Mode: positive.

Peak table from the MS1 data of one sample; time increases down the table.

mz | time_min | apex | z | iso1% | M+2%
428.411 | 14.84 | 9.6e0 | - | - | -
632.611 | 14.85 | 3.9e1 | - | - | -
101.074 | 14.85 | 3.5e1 | - | - | -
693.654 | 14.85 | 8.1e0 | - | - | -
566.562 | 14.86 | 6.7e1 | - | - | -
536.531 | 14.86 | 5.7e1 | - | - | -
466.429 | 14.86 | 2.9e1 | - | - | -
556.557 | 14.86 | 1.9e1 | - | - | -
686.702 | 14.86 | 1.0e1 | - | - | -
508.495 | 14.87 | 7.8e1 | - | - | -
283.292 | 14.87 | 5.9e1 | - | - | -
594.592 | 14.87 | 5.9e1 | - | - | -
580.583 | 14.87 | 5.0e1 | - | - | -
592.570 | 14.87 | 5.3e1 | - | - | -
492.464 | 14.87 | 3.9e1 | - | - | -
456.450 | 14.87 | 1.9e1 | - | - | -
471.478 | 14.87 | 1.5e1 | - | - | -
143.962 | 14.88 | 8.3e1 | - | - | -
243.896 | 14.88 | 7.2e1 | - | - | -
576.551 | 14.88 | 5.7e1 | - | - | -
101.070 | 14.88 | 4.4e1 | - | - | -
551.540 | 14.88 | 3.7e1 | - | - | -
600.523 | 14.88 | 3.6e1 | - | - | -
137.967 | 14.88 | 2.5e1 | - | - | -
556.465 | 14.88 | 1.4e1 | - | - | -
144.986 | 14.89 | 4.3e1 | - | - | -
636.649 | 14.90 | 4.4e1 | - | - | -
146.982 | 14.90 | 1.4e1 | - | - | -
602.564 | 14.91 | 4.2e1 | - | - | -
466.444 | 14.91 | 3.4e1 | - | - | -
530.483 | 14.91 | 2.9e1 | - | - | -
544.494 | 14.91 | 2.7e1 | - | - | -
492.441 | 14.91 | 2.7e1 | - | - | -
694.716 | 14.91 | 1.8e1 | - | - | -
534.515 | 14.92 | 6.8e1 | - | - | -
186.989 | 14.92 | 5.5e1 | - | - | -
594.604 | 14.92 | 5.4e1 | - | - | -
145.960 | 14.92 | 4.3e1 | - | - | -
100.014 | 14.92 | 4.2e1 | - | - | -
693.690 | 14.93 | 1.3e1 | - | - | -
102.087 | 14.93 | 1.2e1 | - | - | -
619.630 | 14.93 | 2.5e1 | - | - | -
597.618 | 14.93 | 2.1e1 | - | - | -
165.996 | 14.94 | 3.6e1 | - | - | -
510.512 | 14.95 | 6.1e1 | - | - | -
511.506 | 14.95 | 3.0e1 | - | - | -
625.637 | 14.95 | 2.5e1 | - | - | -
506.472 | 14.96 | 5.7e1 | - | - | -
561.521 | 14.96 | 2.9e1 | - | - | -
716.707 | 14.96 | 1.9e1 | - | - | -
243.889 | 14.97 | 7.8e1 | - | - | -
576.559 | 14.97 | 6.5e1 | - | - | -
535.506 | 14.97 | 4.1e1 | - | - | -
138.979 | 14.97 | 3.1e1 | - | - | -
284.907 | 14.97 | 2.9e1 | - | - | -
612.645 | 14.97 | 2.5e1 | - | - | -
137.965 | 14.97 | 2.2e1 | - | - | -
566.565 | 14.98 | 7.2e1 | - | - | -
245.888 | 14.98 | 3.7e1 | - | - | -
544.493 | 14.98 | 3.5e1 | - | - | -
117.969 | 14.98 | 1.8e1 | - | - | -
223.995 | 14.98 | 1.1e2 | - | - | -
548.518 | 14.98 | 6.8e1 | - | - | -
604.589 | 14.98 | 5.6e1 | - | - | -
690.673 | 14.98 | 2.3e1 | - | - | -
500.515 | 14.98 | 2.2e1 | - | - | -
186.982 | 14.99 | 5.9e1 | - | - | -
496.487 | 15.00 | 8.0e1 | - | - | -
282.282 | 15.00 | 5.4e1 | - | - | -
645.645 | 15.00 | 2.2e1 | - | - | -
183.966 | 15.00 | 2.0e1 | - | - | -
395.354 | 15.00 | 9.3e0 | - | - | -
494.477 | 15.01 | 7.0e1 | - | - | -
634.616 | 15.01 | 5.2e1 | - | - | -
533.480 | 15.01 | 2.9e1 | - | - | -
633.589 | 15.01 | 2.6e1 | - | - | -
548.525 | 15.02 | 7.9e1 | - | - | -
552.545 | 15.02 | 7.8e1 | - | - | -
495.473 | 15.02 | 2.6e1 | - | - | -
510.502 | 15.03 | 8.4e1 | - | - | -
621.591 | 15.03 | 3.6e1 | - | - | -
647.631 | 15.03 | 2.9e1 | - | - | -
456.443 | 15.03 | 2.6e1 | - | - | -
125.977 | 15.03 | 2.0e1 | - | - | -
679.658 | 15.03 | 9.3e0 | - | - | -
602.584 | 15.04 | 4.2e1 | - | - | -
146.982 | 15.04 | 3.3e1 | - | - | -
564.550 | 15.04 | 7.7e1 | - | - | -
594.609 | 15.04 | 6.4e1 | - | - | -
313.915 | 15.04 | 2.6e1 | - | - | -
571.532 | 15.04 | 1.9e1 | - | - | -
453.773 | 15.04 | 1.5e1 | - | - | -
508.487 | 15.05 | 8.6e1 | - | - | -
676.681 | 15.05 | 4.1e1 | - | - | -
542.560 | 15.05 | 2.9e1 | - | - | -
541.549 | 15.05 | 2.4e1 | - | - | -
492.461 | 15.06 | 4.4e1 | - | - | -
581.562 | 15.06 | 3.2e1 | - | - | -
660.619 | 15.06 | 2.7e1 | - | - | -
548.519 | 15.07 | 8.1e1 | - | - | -
620.611 | 15.07 | 7.1e1 | - | - | -
572.527 | 15.07 | 4.1e1 | - | - | -
661.638 | 15.07 | 2.8e1 | - | - | -
113.967 | 15.07 | 2.7e1 | - | - | -
654.604 | 15.07 | 2.7e1 | - | - | -
167.993 | 15.07 | 2.3e1 | - | - | -
112.520 | 15.08 | 1.0e2 | - | - | -
574.538 | 15.08 | 6.2e1 | - | - | -
110.020 | 15.08 | 4.4e1 | - | - | -
186.987 | 15.09 | 7.9e1 | - | - | -
566.576 | 15.09 | 7.5e1 | - | - | -
482.475 | 15.09 | 6.0e1 | - | - | -
535.510 | 15.09 | 4.4e1 | - | - | -
686.665 | 15.09 | 3.1e1 | - | - | -
554.535 | 15.09 | 7.2e1 | - | - | -
582.582 | 15.09 | 5.6e1 | - | - | -
468.473 | 15.09 | 4.9e1 | - | - | -
645.611 | 15.09 | 3.1e1 | - | - | -
735.495 | 15.09 | 2.8e1 | - | - | -
308.301 | 15.10 | 1.0e2 | - | - | -
650.661 | 15.10 | 5.4e1 | - | - | -
101.072 | 15.11 | 6.0e1 | - | - | -
560.518 | 15.12 | 6.4e1 | - | - | -
101.509 | 15.12 | 5.3e1 | - | - | -
536.525 | 15.13 | 1.1e2 | - | - | -
570.556 | 15.13 | 3.3e1 | - | - | -
245.880 | 15.13 | 2.7e1 | - | - | -
286.918 | 15.13 | 2.6e1 | - | - | -
559.518 | 15.13 | 2.2e1 | - | - | -
568.590 | 15.14 | 5.8e1 | - | - | -
648.652 | 15.14 | 5.5e1 | - | - | -
636.633 | 15.14 | 5.1e1 | - | - | -
662.654 | 15.14 | 4.7e1 | - | - | -
623.634 | 15.14 | 3.7e1 | - | - | -
690.677 | 15.14 | 3.7e1 | - | - | -
478.424 | 15.14 | 3.0e1 | - | - | -
125.972 | 15.14 | 1.0e1 | - | - | -
110.018 | 15.15 | 4.8e1 | - | - | -
621.622 | 15.15 | 4.4e1 | - | - | -
633.614 | 15.15 | 3.4e1 | - | - | -
666.664 | 15.15 | 3.2e1 | - | - | -
700.658 | 15.15 | 3.1e1 | 1 | 63 | -
554.436 | 15.15 | 2.9e1 | - | - | -
502.451 | 15.15 | 1.9e1 | - | - | -
505.474 | 15.15 | 1.3e1 | - | - | -
534.510 | 15.15 | 9.0e1 | - | - | -
145.958 | 15.15 | 6.6e1 | - | - | -
553.536 | 15.15 | 4.1e1 | - | - | -
570.571 | 15.15 | 3.7e1 | - | - | -
505.264 | 15.15 | 2.1e1 | - | - | -
685.623 | 15.15 | 1.9e1 | - | - | -
562.541 | 15.16 | 9.1e1 | - | - | -
620.622 | 15.17 | 8.8e1 | - | - | -
100.012 | 15.17 | 8.3e1 | - | - | -
577.556 | 15.17 | 5.5e1 | - | - | -
484.490 | 15.17 | 5.2e1 | - | - | -
674.658 | 15.17 | 4.7e1 | - | - | -
101.011 | 15.17 | 4.0e1 | - | - | -
186.985 | 15.18 | 7.9e1 | - | - | -
142.995 | 15.18 | 5.6e1 | - | - | -
644.611 | 15.18 | 4.7e1 | - | - | -
137.969 | 15.18 | 3.3e1 | - | - | -
625.629 | 15.18 | 2.9e1 | - | - | -
101.964 | 15.18 | 2.1e1 | - | - | -
457.222 | 15.18 | 1.6e1 | - | - | -
520.484 | 15.19 | 8.7e1 | - | - | -
676.676 | 15.19 | 4.6e1 | - | - | -
628.573 | 15.19 | 3.2e1 | - | - | -
597.607 | 15.19 | 2.5e1 | - | - | -
490.454 | 15.19 | 2.3e1 | - | - | -
524.523 | 15.20 | 9.7e1 | - | - | -
602.567 | 15.20 | 5.8e1 | - | - | -
593.599 | 15.20 | 4.3e1 | - | - | -
117.963 | 15.20 | 2.6e1 | - | - | -
508.495 | 15.20 | 8.9e1 | - | - | -
634.626 | 15.20 | 7.4e1 | - | - | -
480.446 | 15.20 | 4.7e1 | - | - | -
599.573 | 15.20 | 2.7e1 | - | - | -
568.573 | 15.21 | 7.4e1 | - | - | -
591.581 | 15.21 | 4.2e1 | - | - | -
559.371 | 15.21 | 1.6e1 | - | - | -
534.507 | 15.22 | 1.0e2 | - | - | -
145.962 | 15.22 | 5.9e1 | - | - | -
482.471 | 15.22 | 5.8e1 | - | - | -
591.566 | 15.22 | 3.9e1 | - | - | -
136.023 | 15.22 | 1.8e1 | - | - | -
369.303 | 15.23 | 8.1e1 | - | - | -
496.492 | 15.24 | 6.8e1 | - | - | -
498.505 | 15.24 | 6.1e1 | - | - | -
165.995 | 15.24 | 5.6e1 | - | - | -
156.994 | 15.24 | 2.4e1 | - | - | -
113.520 | 15.24 | 2.1e1 | - | - | -
603.423 | 15.24 | 1.8e1 | - | - | -
548.521 | 15.25 | 1.2e2 | - | - | -
580.587 | 15.25 | 8.6e1 | - | - | -
144.989 | 15.25 | 7.1e1 | - | - | -
648.641 | 15.25 | 7.1e1 | - | - | -
662.662 | 15.25 | 6.0e1 | - | - | -
619.598 | 15.25 | 4.4e1 | - | - | -
647.628 | 15.25 | 4.0e1 | - | - | -
